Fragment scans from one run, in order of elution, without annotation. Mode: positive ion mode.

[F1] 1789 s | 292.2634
201.9857: 3; 218.0869: 3; 219.1298: 100; 232.1783: 2; 233.1944: 3; 234.0974: 4; 246.2547: 4; 248.1094: 3; 250.1530: 5; 256.3136: 4; 264.3005: 6; 265.1435: 5; 274.1175: 23; 275.1296: 14

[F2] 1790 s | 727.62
309.2014: 43; 432.0395: 94; 433.1604: 100; 463.3712: 55; 493.4380: 25; 595.3373: 34; 639.6175: 38; 667.7145: 48; 681.2970: 56; 682.5060: 24; 685.4398: 27; 691.8120: 27; 692.9838: 26; 709.2142: 83

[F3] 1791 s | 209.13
108.1080: 18; 149.0572: 45; 149.9924: 37; 162.9604: 13; 165.0077: 21; 166.1518: 14; 166.9463: 52; 168.0211: 74; 179.1343: 23; 181.1722: 62; 191.0497: 100; 192.0428: 70; 194.1332: 17; 200.2412: 18

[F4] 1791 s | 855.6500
252.7549: 46; 465.2282: 50; 480.9816: 50; 529.4317: 44; 585.4235: 64; 627.0682: 44; 656.3216: 65; 719.2009: 42; 727.1136: 64; 771.5342: 90; 787.3940: 65; 797.6092: 45; 820.0845: 89; 837.4158: 100

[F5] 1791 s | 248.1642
160.9756: 11; 178.0955: 10; 188.0520: 19; 189.1312: 33; 190.0088: 11; 202.2184: 24; 204.2098: 17; 205.2438: 26; 206.0716: 18; 207.0820: 11; 220.0825: 13; 230.0475: 100; 231.1355: 44; 233.2619: 9

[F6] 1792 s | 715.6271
308.0757: 20; 385.3953: 27; 551.3451: 28; 569.3856: 23; 602.2861: 21; 613.4811: 28; 635.6301: 23; 657.3701: 42; 659.3912: 20; 671.2929: 26; 679.2354: 28; 688.4451: 27; 697.2230: 100; 698.2136: 32

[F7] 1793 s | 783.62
343.2636: 48; 453.4467: 38; 485.3206: 48; 507.4597: 44; 526.9176: 36; 564.4857: 41; 607.2760: 62; 623.2534: 47; 625.5468: 48; 637.5101: 49; 662.9185: 40; 715.1279: 40; 727.3229: 46; 765.6464: 100

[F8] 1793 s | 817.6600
332.9039: 40; 379.4581: 43; 394.0119: 54; 503.2294: 68; 630.3226: 69; 641.3381: 57; 687.5043: 43; 730.5450: 44; 757.1895: 55; 758.0347: 89; 759.4277: 100; 770.9714: 42; 775.1527: 100; 799.0450: 84

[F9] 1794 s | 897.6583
372.9254: 2; 473.1829: 1; 510.9347: 1; 548.3987: 1; 621.7560: 2; 629.3230: 1; 640.2252: 1; 667.0323: 2; 747.4507: 1; 817.3229: 2; 846.4862: 2; 850.6804: 1; 879.3965: 2; 897.6534: 100

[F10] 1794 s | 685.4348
304.3676: 18; 336.7514: 21; 358.0862: 23; 365.4082: 20; 371.3470: 17; 425.4032: 39; 513.0630: 17; 528.2869: 17; 611.1475: 19; 629.3406: 23; 639.3932: 27; 641.3448: 37; 649.2701: 24; 667.5590: 100

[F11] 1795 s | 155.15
72.8987: 100; 94.9624: 3; 95.9820: 2; 108.9830: 2; 111.9355: 6; 112.9902: 8; 132.8219: 3; 135.0401: 3; 137.0525: 10; 138.0131: 6; 145.9048: 3

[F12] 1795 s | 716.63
394.1905: 49; 502.4938: 36; 541.3875: 32; 556.1188: 30; 618.1508: 48; 635.3146: 32; 656.6277: 28; 657.5586: 51; 658.1628: 33; 672.3942: 40; 673.2737: 41; 685.2167: 44; 688.3302: 42; 698.2148: 100

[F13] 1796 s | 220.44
150.1132: 20; 161.0389: 16; 162.0962: 19; 174.9877: 18; 177.1175: 27; 178.0451: 48; 179.1132: 25; 190.0403: 22; 192.1148: 41; 193.1579: 22; 202.0879: 74; 203.0350: 100; 204.1451: 47; 205.1288: 26

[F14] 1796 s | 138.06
55.9697: 7; 68.9515: 6; 69.9500: 4; 78.9696: 1; 94.9808: 5; 96.0338: 7; 96.8694: 29; 109.9865: 21; 111.0833: 8; 119.9274: 8; 121.1110: 13; 138.0588: 100

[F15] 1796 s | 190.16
120.1553: 45; 120.8771: 13; 133.9816: 23; 146.0421: 30; 146.9329: 20; 147.9561: 52; 149.0644: 100; 150.1132: 32; 159.9232: 12; 161.9159: 59; 171.9972: 49; 172.9778: 86; 175.1831: 65; 180.8155: 28

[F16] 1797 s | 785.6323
297.3469: 13; 319.0547: 19; 325.1623: 13; 475.2248: 20; 489.4691: 18; 493.4039: 15; 520.1479: 23; 614.9229: 12; 657.4240: 24; 683.1978: 100; 696.0338: 20; 725.6189: 29; 743.4970: 76; 767.0891: 47

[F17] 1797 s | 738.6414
238.2328: 84; 427.4294: 37; 445.3326: 45; 485.1312: 40; 492.3397: 97; 595.1937: 49; 618.2505: 65; 634.6032: 52; 641.6156: 46; 675.2153: 74; 679.1596: 61; 692.0151: 100; 695.4493: 83; 720.3938: 95

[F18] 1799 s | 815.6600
246.9381: 11; 271.1251: 14; 460.4512: 10; 474.9098: 10; 505.3247: 26; 687.2416: 13; 725.3520: 13; 756.7838: 18; 757.4067: 100; 769.4008: 13; 771.7871: 25; 773.2548: 28; 797.3261: 23; 799.4958: 10

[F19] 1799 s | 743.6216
264.1827: 9; 360.2537: 22; 378.0339: 9; 414.2444: 11; 496.3577: 9; 608.1311: 8; 683.7401: 9; 697.3102: 23; 707.2234: 12; 708.9662: 21; 713.2647: 8; 715.3630: 27; 725.2964: 100; 727.5985: 9

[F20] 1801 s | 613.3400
235.0179: 19; 450.3032: 17; 453.2436: 21; 477.4899: 25; 514.3512: 40; 529.0350: 28; 545.1260: 41; 554.3215: 42; 566.4714: 39; 569.4671: 47; 582.7668: 17; 594.5113: 36; 595.2446: 100; 596.3188: 26

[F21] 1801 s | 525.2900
357.1742: 10; 385.1397: 5; 449.1855: 4; 457.2331: 6; 462.7622: 5; 464.3120: 5; 468.4457: 5; 481.1768: 8; 482.1820: 10; 489.4621: 5; 506.1474: 6; 507.1608: 28; 508.3400: 14; 525.2914: 100

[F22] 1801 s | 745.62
387.9796: 16; 407.4537: 31; 432.9710: 22; 445.1837: 32; 469.4932: 19; 500.1213: 19; 522.2589: 16; 593.0546: 26; 626.4874: 18; 701.6594: 19; 702.3709: 19; 705.3182: 19; 715.5222: 20; 727.2288: 100

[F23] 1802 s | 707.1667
303.1122: 20; 353.3354: 24; 469.1997: 23; 518.3681: 20; 545.2853: 22; 549.1068: 21; 579.5651: 26; 580.5812: 40; 632.0116: 37; 661.5916: 55; 662.2210: 33; 663.4797: 36; 688.4341: 25; 689.3330: 100

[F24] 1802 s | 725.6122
412.3070: 18; 431.0553: 100; 432.3012: 57; 446.2082: 34; 448.7803: 27; 457.3637: 19; 462.0222: 18; 472.2668: 28; 567.2673: 26; 668.4503: 16; 684.2289: 27; 704.7741: 29; 708.4301: 52; 709.5155: 35

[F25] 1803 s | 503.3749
193.0697: 23; 207.0828: 15; 381.2104: 10; 387.2579: 10; 444.9878: 11; 447.2256: 10; 457.1443: 13; 459.1481: 37; 460.1878: 20; 461.2618: 11; 485.2220: 56; 486.0276: 20; 486.6692: 12; 487.2398: 100

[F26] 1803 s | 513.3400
240.9743: 20; 325.1933: 20; 425.3718: 18; 431.1895: 25; 441.2444: 100; 453.3936: 19; 454.3610: 25; 469.1967: 70; 470.1852: 32; 477.2047: 20; 481.2852: 21; 485.1320: 18; 495.1100: 97; 496.2424: 46

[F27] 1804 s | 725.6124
399.1454: 6; 431.0670: 100; 445.0932: 7; 449.0244: 13; 455.3355: 7; 537.6331: 7; 567.4242: 6; 605.3613: 6; 656.9788: 10; 665.4147: 5; 667.7805: 5; 680.2209: 5; 695.3248: 9; 707.5000: 11

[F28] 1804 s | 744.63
414.2549: 30; 497.1246: 39; 516.5635: 30; 532.4114: 21; 572.8069: 27; 607.7875: 25; 624.3845: 24; 642.9036: 23; 683.1296: 31; 686.3077: 25; 702.2373: 37; 726.4700: 100; 727.2220: 26; 728.2456: 95

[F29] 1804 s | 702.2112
281.0560: 26; 372.1216: 38; 429.0652: 29; 431.5281: 39; 444.9894: 53; 470.4154: 30; 518.8342: 27; 601.3892: 32; 643.3707: 63; 656.0417: 50; 666.6422: 55; 674.1151: 30; 674.6346: 28; 684.3891: 100

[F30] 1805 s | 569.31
311.1395: 16; 358.0599: 13; 426.4076: 15; 469.0980: 15; 489.1006: 19; 511.3245: 23; 512.3629: 25; 525.3372: 20; 539.2609: 17; 540.1226: 20; 542.1096: 22; 550.4459: 42; 551.2479: 100; 552.1573: 51

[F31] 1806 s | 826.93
302.2240: 44; 457.4770: 48; 474.3860: 75; 506.1711: 52; 563.2979: 71; 577.0793: 44; 586.5505: 54; 642.4161: 45; 655.4211: 56; 740.7670: 57; 759.1945: 100; 767.3265: 42; 768.0031: 56; 790.3124: 77

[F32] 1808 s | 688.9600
348.1377: 17; 349.1994: 20; 409.3170: 16; 511.4153: 24; 533.5953: 15; 543.5285: 18; 562.3821: 20; 602.9635: 19; 604.5184: 19; 644.5844: 20; 645.3672: 31; 660.4254: 20; 670.3264: 92; 671.2309: 100

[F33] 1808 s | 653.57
383.3052: 58; 389.2142: 21; 421.3619: 23; 451.3132: 30; 466.2300: 26; 528.7104: 26; 584.6595: 30; 590.0471: 27; 593.5649: 26; 609.3191: 61; 610.3356: 41; 625.9662: 23; 635.2711: 100; 636.4297: 52

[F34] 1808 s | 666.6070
355.2816: 27; 466.3356: 41; 505.2574: 29; 507.2735: 30; 511.0270: 27; 516.0107: 31; 580.9563: 31; 608.2083: 28; 609.2393: 46; 610.6700: 34; 621.5861: 30; 623.0109: 25; 648.1582: 87; 649.2961: 100

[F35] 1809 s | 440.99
295.0683: 26; 359.2999: 24; 372.1611: 43; 380.3674: 27; 394.1558: 46; 395.1353: 30; 396.1909: 51; 397.1944: 32; 398.2414: 30; 399.2000: 39; 412.2113: 27; 413.1941: 20; 422.1563: 100; 423.0863: 94

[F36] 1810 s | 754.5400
317.8957: 5; 401.9669: 6; 423.1404: 6; 432.0875: 5; 450.3548: 7; 462.1314: 5; 563.3080: 6; 571.4282: 12; 593.2286: 5; 695.3727: 100; 710.6505: 6; 711.3710: 7; 724.2627: 7; 736.7986: 13

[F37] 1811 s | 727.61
293.1397: 25; 431.1086: 24; 432.1893: 95; 433.1753: 100; 474.1131: 25; 551.3525: 30; 579.2307: 22; 587.1136: 26; 683.3981: 40; 684.9294: 20; 685.5469: 21; 697.4085: 21; 709.0710: 66; 710.1293: 54

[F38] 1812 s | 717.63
303.1515: 13; 357.1342: 14; 399.3646: 19; 415.4192: 13; 435.4278: 15; 561.1671: 18; 581.9364: 22; 591.2279: 18; 657.3464: 23; 671.3606: 17; 674.3166: 41; 675.4794: 18; 681.4482: 13; 699.2117: 100

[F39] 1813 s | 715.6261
361.3010: 22; 564.9968: 29; 566.1585: 22; 569.5234: 29; 583.6813: 22; 595.5226: 27; 616.5651: 34; 629.8148: 40; 653.5141: 33; 662.7642: 22; 672.5800: 35; 679.6607: 26; 683.2363: 35; 697.1636: 100

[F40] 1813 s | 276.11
190.1229: 18; 202.0445: 15; 216.1604: 28; 217.1139: 24; 218.1993: 25; 230.0934: 31; 231.0512: 29; 232.0736: 23; 233.1514: 19; 234.0487: 29; 248.0575: 33; 257.0987: 35; 258.0634: 100; 259.1302: 18

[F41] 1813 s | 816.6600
407.3165: 5; 430.8496: 5; 456.3673: 10; 513.2800: 5; 516.2817: 5; 684.3337: 5; 690.2473: 5; 726.3271: 10; 732.3171: 7; 735.9607: 8; 758.3709: 100; 772.4716: 5; 774.3198: 22; 797.8362: 5

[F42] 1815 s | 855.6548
273.8079: 42; 393.2222: 50; 399.3143: 50; 417.2851: 51; 422.3129: 62; 518.8442: 46; 542.2376: 62; 549.0377: 58; 567.4047: 40; 628.9178: 38; 715.4856: 43; 797.4749: 44; 822.9069: 55; 837.0640: 100

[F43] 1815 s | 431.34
362.7716: 8; 369.1489: 8; 371.1946: 10; 374.2494: 12; 385.0885: 11; 386.3074: 6; 387.2333: 18; 388.1898: 10; 389.3584: 6; 403.3890: 15; 404.0845: 6; 413.1631: 100; 414.0723: 18; 416.3200: 7

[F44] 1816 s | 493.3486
317.1072: 4; 327.2149: 38; 333.1132: 4; 349.2012: 100; 361.3073: 8; 422.2276: 5; 435.0587: 4; 447.1814: 9; 449.2389: 6; 450.3044: 8; 465.2238: 9; 466.2674: 8; 475.2226: 34; 476.1826: 15

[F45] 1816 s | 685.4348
331.2094: 33; 339.3568: 36; 413.2356: 31; 429.3223: 30; 435.0992: 39; 437.3703: 35; 525.4314: 89; 639.0800: 100; 639.6061: 34; 640.2597: 47; 642.5477: 41; 654.1907: 35; 667.2034: 41; 668.2618: 77

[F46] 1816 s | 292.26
209.0940: 3; 219.1487: 100; 233.2162: 4; 234.0346: 4; 246.1215: 7; 247.1321: 7; 248.0997: 7; 249.0389: 6; 250.1876: 5; 262.7668: 4; 264.2871: 10; 265.1352: 6; 274.1567: 40; 275.0584: 21

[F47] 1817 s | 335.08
217.8943: 17; 246.2035: 14; 264.2369: 13; 274.1621: 14; 276.1005: 22; 289.1176: 47; 290.1836: 24; 291.0614: 34; 293.0176: 22; 307.2446: 37; 308.0713: 15; 316.1895: 50; 317.1514: 100; 318.1396: 27

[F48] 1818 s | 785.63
266.9743: 19; 340.1640: 18; 387.9587: 16; 396.0941: 15; 464.3067: 19; 622.8914: 18; 671.3389: 14; 681.4252: 19; 682.9731: 40; 683.5580: 33; 725.3449: 22; 741.3703: 32; 743.4857: 100; 749.5099: 15

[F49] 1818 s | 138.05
56.0142: 10; 58.0279: 8; 80.0900: 12; 92.9874: 13; 94.9474: 7; 95.9285: 86; 96.8833: 75; 109.9584: 67; 110.9238: 6; 116.9519: 6; 120.0184: 15; 121.0027: 100; 121.9465: 16

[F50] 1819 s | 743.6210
394.2103: 19; 401.1987: 19; 431.0316: 24; 540.6149: 19; 562.7045: 24; 597.3383: 28; 608.2288: 16; 617.2838: 19; 683.4551: 36; 696.6464: 19; 697.2438: 21; 699.1908: 27; 725.6072: 100; 741.5518: 17

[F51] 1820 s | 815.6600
297.0015: 17; 405.2964: 11; 448.0815: 16; 495.9354: 17; 512.3806: 11; 683.1362: 16; 687.4180: 11; 725.3378: 40; 735.3024: 21; 757.5826: 100; 772.8045: 13; 773.6160: 39; 774.9591: 28; 798.3518: 11

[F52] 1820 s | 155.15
72.9316: 100; 108.9382: 3; 111.8604: 3; 113.0807: 5; 127.0283: 4; 137.0896: 5; 138.0002: 4; 146.0506: 2

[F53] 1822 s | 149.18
90.8649: 5; 95.8891: 5; 104.9495: 3; 105.9016: 6; 106.9816: 21; 107.8924: 100; 122.0015: 13; 131.9583: 3; 133.1635: 6; 134.9760: 13; 138.8794: 4; 141.9262: 15

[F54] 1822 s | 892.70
388.0288: 21; 441.3125: 28; 486.3731: 21; 518.3054: 37; 611.7640: 47; 672.2468: 21; 675.4476: 27; 753.6629: 41; 756.2994: 36; 782.1912: 16; 844.0563: 40; 846.0334: 44; 848.4909: 100; 874.3857: 75

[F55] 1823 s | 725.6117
372.9564: 19; 430.9319: 100; 432.0277: 100; 444.8802: 21; 465.3262: 21; 477.2375: 25; 523.1059: 22; 647.0417: 35; 682.5831: 28; 683.1978: 29; 684.3766: 35; 690.2094: 33; 698.4057: 30; 708.2268: 58

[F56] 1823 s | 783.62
418.3564: 27; 427.3099: 14; 443.0368: 15; 468.0825: 30; 520.2504: 18; 619.6611: 14; 664.0475: 31; 701.4568: 16; 714.9822: 18; 723.2234: 41; 725.5085: 19; 737.2216: 14; 765.4429: 100; 766.0432: 15

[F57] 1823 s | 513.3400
319.1742: 16; 411.1989: 17; 441.1979: 49; 443.2854: 18; 453.2282: 19; 467.1146: 29; 468.1372: 23; 469.2654: 64; 470.2444: 45; 471.2469: 18; 481.2350: 25; 486.2689: 17; 495.3030: 100; 496.2607: 98

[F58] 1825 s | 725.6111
360.3214: 6; 389.4518: 8; 402.2737: 9; 431.0352: 100; 445.1838: 13; 449.1443: 23; 473.1367: 10; 490.2484: 7; 554.8707: 8; 657.1790: 6; 664.2446: 11; 679.3898: 14; 682.9973: 12; 707.5861: 13

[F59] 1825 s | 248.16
161.9441: 12; 188.1214: 16; 189.1224: 21; 190.1107: 17; 202.2106: 15; 204.1659: 32; 205.1955: 28; 206.1530: 37; 207.0874: 13; 219.2130: 17; 220.1575: 31; 230.1445: 100; 231.0886: 38; 233.1203: 11

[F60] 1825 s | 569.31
423.1297: 18; 468.3069: 14; 507.1416: 24; 509.2244: 22; 510.4258: 16; 522.6029: 16; 524.2523: 16; 525.1368: 49; 526.3917: 32; 533.2554: 19; 541.1787: 16; 550.3731: 14; 551.1285: 100; 552.5276: 31

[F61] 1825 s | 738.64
371.1673: 42; 372.0052: 68; 409.1037: 42; 411.3163: 42; 469.5435: 56; 507.3626: 48; 606.3286: 43; 639.8262: 42; 653.4421: 54; 678.2217: 41; 694.1853: 88; 720.5893: 45; 721.2757: 100; 722.6915: 56

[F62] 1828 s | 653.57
187.0881: 28; 245.9571: 27; 271.1412: 32; 355.1438: 30; 383.4129: 59; 389.2561: 33; 431.2935: 28; 451.2242: 35; 521.7325: 33; 585.3818: 44; 607.3322: 27; 609.4373: 100; 635.4959: 100; 636.3751: 62

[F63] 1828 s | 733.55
314.0129: 7; 428.0700: 7; 569.0485: 7; 573.0845: 7; 587.2908: 11; 611.0464: 10; 673.7393: 18; 687.9050: 11; 689.5797: 10; 705.3423: 8; 710.5181: 8; 715.3758: 27; 717.4888: 9; 733.5506: 100

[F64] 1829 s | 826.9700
390.2657: 19; 505.2329: 18; 508.2325: 27; 518.5742: 22; 622.3110: 21; 680.1476: 26; 690.0770: 27; 695.4450: 21; 767.5361: 35; 780.6979: 23; 782.9857: 25; 808.4437: 100; 809.1525: 32; 810.1973: 25

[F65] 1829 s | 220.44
160.9804: 25; 162.0896: 30; 162.9151: 18; 164.0818: 23; 176.0152: 29; 177.0676: 19; 178.0533: 37; 179.1411: 38; 192.1063: 40; 193.0933: 30; 202.1438: 100; 203.0890: 98; 204.1641: 95; 205.1920: 26

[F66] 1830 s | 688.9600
317.1157: 27; 367.1513: 29; 376.8895: 38; 470.2856: 32; 493.4053: 28; 502.0952: 28; 511.0261: 26; 560.4941: 30; 590.6001: 30; 601.9543: 48; 603.6954: 90; 652.4001: 42; 670.2291: 100; 671.4065: 66

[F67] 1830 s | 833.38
381.9187: 26; 470.5608: 44; 499.2348: 55; 529.3265: 30; 575.3102: 29; 599.5289: 37; 601.3795: 53; 667.6896: 41; 751.7554: 47; 771.7178: 33; 786.4233: 46; 789.3806: 27; 814.6836: 66; 815.4324: 100

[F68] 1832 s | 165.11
82.9588: 20; 96.1242: 3; 109.0035: 3; 111.0375: 4; 122.1290: 6; 123.0316: 40; 123.9308: 100; 125.0003: 5; 146.9953: 11; 147.9942: 75; 150.0147: 6

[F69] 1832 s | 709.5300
351.0291: 17; 366.1362: 14; 443.0759: 14; 447.9331: 15; 511.0105: 14; 516.1355: 11; 519.4741: 13; 590.6508: 11; 629.5746: 14; 641.4845: 16; 647.7001: 12; 664.2785: 100; 667.6365: 28; 692.4580: 11

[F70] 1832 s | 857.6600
461.2095: 20; 498.1352: 11; 505.2971: 13; 521.3601: 27; 569.2953: 12; 593.1422: 24; 629.4260: 14; 696.4842: 14; 698.4622: 13; 702.2833: 16; 725.1588: 34; 815.4389: 100; 829.4744: 19; 838.9509: 20

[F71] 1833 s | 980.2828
310.9351: 50; 354.8758: 61; 428.9618: 89; 468.3264: 50; 549.4109: 94; 594.1432: 68; 649.2418: 68; 660.4055: 81; 663.0562: 69; 695.0059: 60; 699.4908: 95; 817.1364: 100; 912.4067: 55; 962.1734: 68

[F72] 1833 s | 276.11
190.0831: 9; 202.2486: 10; 216.1713: 13; 217.1094: 10; 230.1498: 21; 231.0676: 11; 232.1458: 11; 233.1950: 9; 234.0534: 10; 248.0795: 9; 257.1444: 10; 258.1436: 63; 258.9679: 18; 276.1125: 100

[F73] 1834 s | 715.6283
283.2377: 36; 362.9828: 51; 587.8381: 100; 595.4589: 50; 613.4990: 35; 625.1514: 34; 643.2977: 47; 647.6295: 45; 655.2535: 50; 657.1966: 78; 671.4388: 63; 679.3359: 40; 683.3826: 42; 697.3210: 36

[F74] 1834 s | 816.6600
315.1726: 19; 450.3456: 26; 453.2025: 38; 556.1778: 25; 577.4554: 27; 608.3472: 25; 654.2797: 27; 680.7885: 27; 735.9660: 38; 758.5123: 100; 772.4775: 33; 774.9257: 26; 798.4504: 21; 814.4367: 19

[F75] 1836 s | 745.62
263.2733: 48; 299.1715: 31; 371.0695: 50; 389.2373: 31; 424.1841: 39; 601.2712: 36; 617.6458: 43; 669.2504: 34; 686.5715: 82; 701.3722: 31; 727.3951: 100; 727.9717: 45; 728.6959: 44; 736.3107: 59

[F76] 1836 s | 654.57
383.3604: 85; 519.3658: 37; 542.3425: 46; 564.2507: 38; 569.0431: 30; 571.0565: 41; 575.2322: 35; 597.5452: 54; 608.1057: 30; 610.4008: 63; 617.6475: 54; 636.0717: 73; 636.5944: 95; 637.3517: 100

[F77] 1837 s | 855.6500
393.3731: 100; 498.4521: 36; 529.3367: 31; 548.0544: 26; 565.1562: 34; 582.3499: 30; 653.3961: 42; 694.7682: 28; 746.4286: 27; 787.3416: 30; 808.6623: 25; 813.6613: 32; 819.1735: 27; 837.2541: 39

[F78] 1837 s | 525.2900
437.4737: 9; 453.4866: 8; 457.1381: 6; 465.1730: 6; 466.2683: 11; 479.9312: 6; 481.3528: 12; 482.3076: 11; 497.2831: 8; 506.2523: 17; 507.0418: 29; 507.5682: 9; 508.1715: 20; 525.2844: 100

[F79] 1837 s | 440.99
369.0475: 24; 381.2219: 13; 382.3322: 20; 394.1042: 28; 395.0285: 21; 396.1564: 14; 397.2550: 42; 399.1519: 18; 405.1510: 23; 409.3379: 22; 412.1931: 23; 414.2155: 15; 422.0709: 85; 423.1830: 100

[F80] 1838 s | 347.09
174.0610: 66; 214.1165: 100; 245.1007: 13; 286.1569: 12; 287.1086: 19; 288.0888: 12; 301.1388: 25; 302.2359: 12; 303.2133: 20; 304.1383: 13; 318.0521: 12; 319.0988: 34; 328.0934: 49; 329.0726: 69

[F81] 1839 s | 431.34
362.8197: 12; 371.2973: 13; 372.2715: 7; 373.9857: 6; 379.3312: 6; 386.2256: 11; 387.3798: 8; 388.2794: 10; 389.0526: 8; 403.2138: 8; 412.7255: 8; 413.2674: 100; 414.2224: 22; 422.6741: 6

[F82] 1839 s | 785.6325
377.2195: 21; 431.2000: 23; 442.4600: 20; 489.1422: 19; 564.5787: 20; 574.4302: 21; 683.1566: 100; 701.5765: 19; 717.2747: 32; 725.2343: 26; 738.9827: 20; 743.4805: 52; 757.4693: 22; 767.3123: 37

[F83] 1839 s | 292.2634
219.1448: 100; 220.0431: 3; 222.2340: 6; 232.1584: 6; 233.1419: 5; 234.2642: 5; 245.8915: 7; 247.1437: 4; 248.1006: 5; 250.0160: 7; 264.2438: 12; 274.2067: 28; 275.1696: 14; 277.1108: 3

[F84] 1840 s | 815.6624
331.2889: 9; 359.0536: 9; 385.0038: 8; 679.0410: 11; 685.0994: 18; 706.3998: 11; 751.8204: 9; 757.3711: 100; 773.4380: 24; 774.8636: 11; 775.4786: 17; 793.2729: 13; 797.4153: 20; 799.5255: 26

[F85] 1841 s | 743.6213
374.9698: 36; 381.0860: 39; 462.2632: 36; 467.4620: 56; 489.3635: 39; 540.9100: 46; 611.3079: 100; 683.4888: 68; 697.1765: 55; 701.6163: 44; 714.9368: 44; 725.0965: 44; 725.7021: 79; 727.4757: 46

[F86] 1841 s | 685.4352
329.0542: 49; 333.0235: 52; 414.2873: 48; 428.9138: 67; 462.3747: 76; 478.8819: 48; 583.3596: 49; 622.2382: 82; 628.8917: 71; 638.6298: 57; 639.4625: 96; 642.3413: 58; 653.1687: 57; 667.3511: 100

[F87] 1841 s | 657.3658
350.0780: 19; 391.0002: 37; 473.3578: 19; 501.7805: 25; 521.2311: 17; 539.3862: 20; 561.4529: 15; 596.4692: 18; 611.3027: 25; 613.1993: 56; 616.2557: 18; 638.5514: 19; 639.4598: 100; 640.4582: 61

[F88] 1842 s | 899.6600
370.2322: 70; 422.4351: 54; 429.1566: 100; 505.1999: 42; 524.3084: 39; 538.2141: 58; 653.3433: 56; 700.3390: 45; 741.7356: 40; 754.3087: 39; 781.5706: 59; 795.7488: 60; 838.6840: 37; 881.2651: 68

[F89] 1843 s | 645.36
279.2234: 21; 333.1716: 23; 370.9941: 22; 391.2534: 19; 411.3118: 19; 499.4203: 40; 533.6097: 27; 571.3483: 49; 584.1802: 26; 586.1452: 51; 601.3852: 25; 626.4987: 41; 627.3361: 100; 628.1308: 21

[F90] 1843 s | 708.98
284.8425: 12; 479.3206: 12; 497.2635: 12; 607.1500: 13; 637.5211: 15; 641.7188: 14; 645.1809: 12; 663.2912: 100; 664.1235: 12; 665.3629: 25; 680.8992: 13; 681.5520: 23; 690.8640: 27; 692.4086: 11

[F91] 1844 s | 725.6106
345.2162: 20; 382.0464: 19; 388.3720: 19; 431.1795: 89; 432.0812: 100; 473.1532: 21; 494.1643: 21; 534.1423: 20; 562.4261: 32; 580.3325: 20; 644.4857: 20; 680.3864: 33; 683.4129: 35; 708.0513: 29

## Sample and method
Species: Ircinia campana
Mass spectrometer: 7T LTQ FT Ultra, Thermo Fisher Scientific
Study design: Dissolved organic matter in reef seawater was profiled to test how sponge metabolism changes its composition. Seawater entering (inhalant) and exiting (exhalent) two Caribbean sponge species was compared with off reef seawater.
Method: reverse phase LC, positive ESI, FT-ICR
Setting: near-shore hard bottom reef
Material: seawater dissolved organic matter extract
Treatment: exhalent seawater
Data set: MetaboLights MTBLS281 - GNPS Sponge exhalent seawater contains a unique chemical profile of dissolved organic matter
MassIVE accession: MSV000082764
